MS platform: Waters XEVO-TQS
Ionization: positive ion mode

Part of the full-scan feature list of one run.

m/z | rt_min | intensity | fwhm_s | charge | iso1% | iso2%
663.274 | 12.82 | 2.5e7 | 15 | - | - | -
663.530 | 12.82 | 2.5e7 | 14 | - | - | -
663.210 | 12.82 | 2.4e7 | 14 | - | - | -
663.466 | 12.82 | 2.4e7 | 15 | - | - | -
663.658 | 12.82 | 2.4e7 | 15 | - | - | -
663.082 | 12.82 | 2.1e7 | 15 | - | - | -
205.153 | 13.02 | 7.5e7 | 515 | - | - | -
204.769 | 13.02 | 5.9e7 | 520 | - | - | -
205.474 | 13.03 | 3.5e7 | 507 | - | - | -
204.705 | 13.10 | 5.4e7 | 512 | - | - | -
205.409 | 13.10 | 5.3e7 | 514 | - | - | -
532.603 | 13.38 | 3.2e7 | 56 | - | - | -
532.731 | 13.42 | 2.5e7 | 56 | - | - | -
532.283 | 13.43 | 3.5e7 | 61 | - | - | -
532.219 | 13.45 | 4.0e7 | 58 | - | - | -
532.411 | 13.45 | 3.9e7 | 59 | - | - | -
532.475 | 13.45 | 3.8e7 | 58 | - | - | -
532.795 | 13.45 | 2.1e7 | 63 | - | - | -
532.347 | 13.47 | 3.9e7 | 57 | - | - | -
531.962 | 13.47 | 2.9e7 | 62 | - | - | -
531.898 | 13.47 | 2.6e7 | 53 | - | - | -
144.829 | 13.48 | 2.7e7 | 378 | - | - | -
205.089 | 13.50 | 7.2e7 | 517 | - | - | -
532.539 | 13.50 | 3.5e7 | 57 | - | - | -
205.345 | 13.52 | 6.3e7 | 517 | - | - | -
532.090 | 13.55 | 3.6e7 | 58 | - | - | -
532.154 | 13.55 | 3.4e7 | 58 | - | - | -
278.986 | 13.55 | 2.6e7 | 613 | - | - | -
532.667 | 13.57 | 2.8e7 | 63 | - | - | -
532.026 | 13.60 | 3.1e7 | 57 | - | - | -
204.897 | 13.82 | 6.7e7 | 517 | - | - | -
204.961 | 13.85 | 7.1e7 | 507 | - | - | -
205.281 | 13.85 | 6.9e7 | 506 | - | - | -
279.050 | 13.85 | 2.8e7 | 619 | - | - | -
204.833 | 13.89 | 6.4e7 | 507 | - | - | -
204.641 | 13.97 | 4.7e7 | 508 | - | - | -
89.112 | 13.99 | 2.9e7 | 445 | - | - | -
120.941 | 14.00 | 3.2e7 | 26 | - | - | -
121.134 | 14.02 | 3.3e7 | 21 | - | - | -
383.357 | 14.02 | 2.7e7 | 17 | - | - | -
120.685 | 14.02 | 2.5e7 | 22 | - | - | -
120.621 | 14.02 | 2.3e7 | 21 | - | - | -
271.110 | 14.04 | 8.0e7 | 18 | - | - | -
121.005 | 14.04 | 3.2e7 | 27 | - | - | -
383.165 | 14.04 | 3.0e7 | 17 | - | - | -
133.045 | 14.04 | 2.9e7 | 303 | - | - | -
383.037 | 14.04 | 2.9e7 | 17 | - | - | -
383.421 | 14.04 | 2.7e7 | 19 | - | - | -
88.728 | 14.04 | 2.6e7 | 278 | - | - | -
383.549 | 14.04 | 2.5e7 | 18 | - | - | -
133.365 | 14.04 | 2.3e7 | 210 | - | - | -
165.193 | 14.04 | 2.1e7 | 25 | - | - | -
271.686 | 14.04 | 2.1e7 | 16 | - | - | -
271.174 | 14.05 | 8.6e7 | 17 | - | - | -
271.302 | 14.05 | 8.6e7 | 19 | - | - | -
271.046 | 14.05 | 8.5e7 | 18 | - | - | -
271.238 | 14.05 | 8.2e7 | 18 | - | - | -
270.918 | 14.05 | 7.9e7 | 17 | - | - | -
270.854 | 14.05 | 7.5e7 | 17 | - | - | -
271.430 | 14.05 | 7.3e7 | 18 | - | - | -
270.726 | 14.05 | 6.4e7 | 19 | - | - | -
271.494 | 14.05 | 5.8e7 | 17 | - | - | -
270.662 | 14.05 | 5.3e7 | 18 | - | - | -
271.558 | 14.05 | 4.1e7 | 18 | - | - | -
120.877 | 14.05 | 3.4e7 | 24 | - | - | -
121.198 | 14.05 | 3.2e7 | 26 | - | - | -
121.262 | 14.05 | 3.0e7 | 27 | - | - | -
383.293 | 14.05 | 3.0e7 | 19 | - | - | -
120.749 | 14.05 | 2.9e7 | 27 | - | - | -
270.598 | 14.05 | 2.9e7 | 15 | - | - | -
383.229 | 14.05 | 2.8e7 | 17 | - | - | -
383.101 | 14.05 | 2.7e7 | 17 | - | - | -
121.326 | 14.05 | 2.6e7 | 22 | - | - | -
89.304 | 14.05 | 2.5e7 | 282 | - | - | -
383.485 | 14.05 | 2.4e7 | 18 | - | - | -
121.390 | 14.05 | 2.2e7 | 28 | - | - | -
164.937 | 14.05 | 2.1e7 | 23 | - | - | -
165.129 | 14.05 | 2.1e7 | 22 | - | - | -
270.982 | 14.07 | 8.3e7 | 17 | - | - | -
271.366 | 14.07 | 7.6e7 | 18 | - | - | -
270.790 | 14.07 | 7.3e7 | 17 | - | - | -
120.813 | 14.07 | 3.0e7 | 23 | - | - | -
382.844 | 14.07 | 2.1e7 | 18 | - | - | -
121.070 | 14.09 | 3.1e7 | 25 | - | - | -
382.972 | 14.09 | 2.6e7 | 17 | - | - | -
271.622 | 14.09 | 2.4e7 | 19 | - | - | -
382.908 | 14.09 | 2.4e7 | 19 | - | - | -
144.765 | 14.24 | 2.5e7 | 361 | - | - | -
205.217 | 14.25 | 7.3e7 | 521 | - | - | -
488.553 | 14.27 | 3.4e7 | 37 | - | - | -
471.331 | 14.27 | 3.0e7 | 39 | - | - | -
471.074 | 14.27 | 2.9e7 | 37 | - | - | -
488.361 | 14.29 | 4.0e7 | 40 | - | - | -
487.913 | 14.29 | 3.0e7 | 37 | - | - | -
488.297 | 14.30 | 4.1e7 | 36 | - | - | -
488.233 | 14.30 | 4.1e7 | 37 | - | - | -
488.041 | 14.30 | 3.6e7 | 38 | - | - | -
488.617 | 14.30 | 3.4e7 | 35 | - | - | -
471.459 | 14.30 | 3.0e7 | 39 | - | - | -
488.489 | 14.32 | 4.0e7 | 34 | - | - | -
471.266 | 14.32 | 3.1e7 | 41 | - | - | -
487.849 | 14.32 | 2.3e7 | 39 | - | - | -
471.394 | 14.34 | 2.9e7 | 40 | - | - | -
488.169 | 14.35 | 3.9e7 | 40 | - | - | -
488.105 | 14.35 | 3.6e7 | 38 | - | - | -
487.977 | 14.35 | 3.4e7 | 38 | - | - | -
488.682 | 14.37 | 2.6e7 | 37 | - | - | -
471.202 | 14.39 | 3.1e7 | 40 | - | - | -
471.138 | 14.39 | 2.9e7 | 38 | - | - | -
471.523 | 14.39 | 2.7e7 | 38 | - | - | -
470.946 | 14.39 | 2.5e7 | 39 | - | - | -
470.882 | 14.39 | 2.4e7 | 34 | - | - | -
488.746 | 14.40 | 2.3e7 | 37 | - | - | -
471.587 | 14.40 | 2.3e7 | 41 | - | - | -
471.010 | 14.42 | 2.7e7 | 42 | - | - | -
205.538 | 14.42 | 2.2e7 | 511 | - | - | -
471.651 | 14.44 | 2.2e7 | 38 | - | - | -
488.425 | 14.49 | 3.9e7 | 38 | - | - | -
205.025 | 14.62 | 7.6e7 | 519 | - | - | -
225.325 | 14.75 | 4.4e7 | 18 | - | - | -
395.010 | 14.77 | 6.8e7 | 20 | - | - | -
395.458 | 14.77 | 5.6e7 | 21 | - | - | -
225.197 | 14.77 | 5.1e7 | 20 | - | - | -
224.941 | 14.77 | 4.9e7 | 18 | - | - | -
225.005 | 14.77 | 4.8e7 | 20 | - | - | -
395.586 | 14.77 | 4.2e7 | 18 | - | - | -
224.749 | 14.77 | 3.9e7 | 22 | - | - | -
395.714 | 14.77 | 2.6e7 | 20 | - | - | -
394.626 | 14.77 | 2.1e7 | 17 | - | - | -
395.138 | 14.79 | 7.4e7 | 19 | - | - | -
395.266 | 14.79 | 7.2e7 | 19 | - | - | -
395.202 | 14.79 | 7.1e7 | 19 | - | - | -
395.330 | 14.79 | 7.0e7 | 18 | - | - | -
395.394 | 14.79 | 6.4e7 | 20 | - | - | -
394.754 | 14.79 | 5.1e7 | 20 | - | - | -
225.069 | 14.79 | 5.0e7 | 20 | - | - | -
225.133 | 14.79 | 4.8e7 | 20 | - | - | -
225.261 | 14.79 | 4.7e7 | 20 | - | - | -
225.389 | 14.79 | 4.1e7 | 18 | - | - | -
224.813 | 14.79 | 4.0e7 | 22 | - | - | -
225.453 | 14.79 | 3.1e7 | 18 | - | - | -
395.650 | 14.79 | 3.0e7 | 18 | - | - | -
224.620 | 14.79 | 2.6e7 | 21 | - | - | -
395.778 | 14.79 | 2.2e7 | 18 | - | - | -
395.074 | 14.80 | 7.6e7 | 19 | - | - | -
394.946 | 14.80 | 6.5e7 | 20 | - | - | -
395.522 | 14.80 | 5.1e7 | 19 | - | - | -
224.877 | 14.80 | 4.6e7 | 19 | - | - | -
394.690 | 14.80 | 4.1e7 | 21 | - | - | -
394.882 | 14.82 | 6.1e7 | 20 | - | - | -
394.818 | 14.82 | 5.4e7 | 21 | - | - | -
224.684 | 14.84 | 3.2e7 | 21 | - | - | -
145.021 | 15.14 | 2.6e7 | 381 | - | - | -
144.573 | 15.14 | 2.1e7 | 360 | - | - | -
204.577 | 15.21 | 3.5e7 | 495 | - | - | -
121.966 | 15.37 | 2.3e7 | 319 | - | - | -
100.128 | 15.57 | 1.3e8 | 276 | - | - | -
100.192 | 15.57 | 1.3e8 | 267 | - | - | -
100.064 | 15.57 | 1.3e8 | 276 | - | - | -
99.999 | 15.57 | 1.3e8 | 282 | - | - | -
100.256 | 15.57 | 1.3e8 | 256 | - | - | -
99.871 | 15.57 | 1.3e8 | 274 | - | - | -
99.743 | 15.57 | 1.2e8 | 254 | - | - | -
99.679 | 15.57 | 1.1e8 | 265 | - | - | -
99.615 | 15.57 | 8.2e7 | 282 | - | - | -
144.701 | 15.64 | 2.5e7 | 314 | - | - | -
144.637 | 15.66 | 2.4e7 | 300 | - | - | -
576.267 | 15.71 | 2.1e7 | 83 | - | - | -
145.213 | 15.81 | 2.2e7 | 325 | - | - | -
144.893 | 15.91 | 2.5e7 | 393 | - | - | -
145.085 | 15.92 | 2.4e7 | 340 | - | - | -
122.158 | 15.96 | 2.2e7 | 288 | - | - | -
100.448 | 16.04 | 5.0e7 | 265 | - | - | -
99.551 | 16.16 | 6.5e7 | 223 | - | - | -
122.030 | 16.32 | 2.2e7 | 282 | - | - | -
157.957 | 16.39 | 2.2e7 | 384 | - | - | -
99.935 | 16.48 | 1.3e8 | 265 | - | - | -
100.384 | 16.51 | 9.0e7 | 262 | - | - | -
144.957 | 16.56 | 2.5e7 | 383 | - | - | -
99.807 | 16.58 | 1.2e8 | 265 | - | - | -
100.320 | 16.59 | 1.2e8 | 275 | - | - | -
278.922 | 16.81 | 2.7e7 | 617 | - | - | -
145.149 | 16.84 | 2.6e7 | 363 | - | - | -
145.277 | 16.84 | 2.3e7 | 335 | - | - | -
132.789 | 17.08 | 2.6e7 | 93 | - | - | -
132.661 | 17.09 | 2.4e7 | 80 | - | - | -
427.792 | 17.11 | 2.8e7 | 22 | - | - | -
444.695 | 17.11 | 2.6e7 | 20 | - | - | -
427.344 | 17.13 | 6.7e7 | 19 | - | - | -
427.408 | 17.13 | 6.4e7 | 19 | - | - | -
315.228 | 17.13 | 6.0e7 | 20 | - | - | -
427.024 | 17.13 | 5.8e7 | 18 | - | - | -
427.536 | 17.13 | 5.5e7 | 20 | - | - | -
427.600 | 17.13 | 4.9e7 | 21 | - | - | -
444.503 | 17.13 | 3.9e7 | 20 | - | - | -
443.927 | 17.13 | 3.1e7 | 21 | - | - | -
428.304 | 17.13 | 2.1e7 | 20 | - | - | -
315.356 | 17.14 | 5.8e7 | 19 | - | - | -
314.908 | 17.14 | 5.7e7 | 21 | - | - | -
315.485 | 17.14 | 4.8e7 | 19 | - | - | -
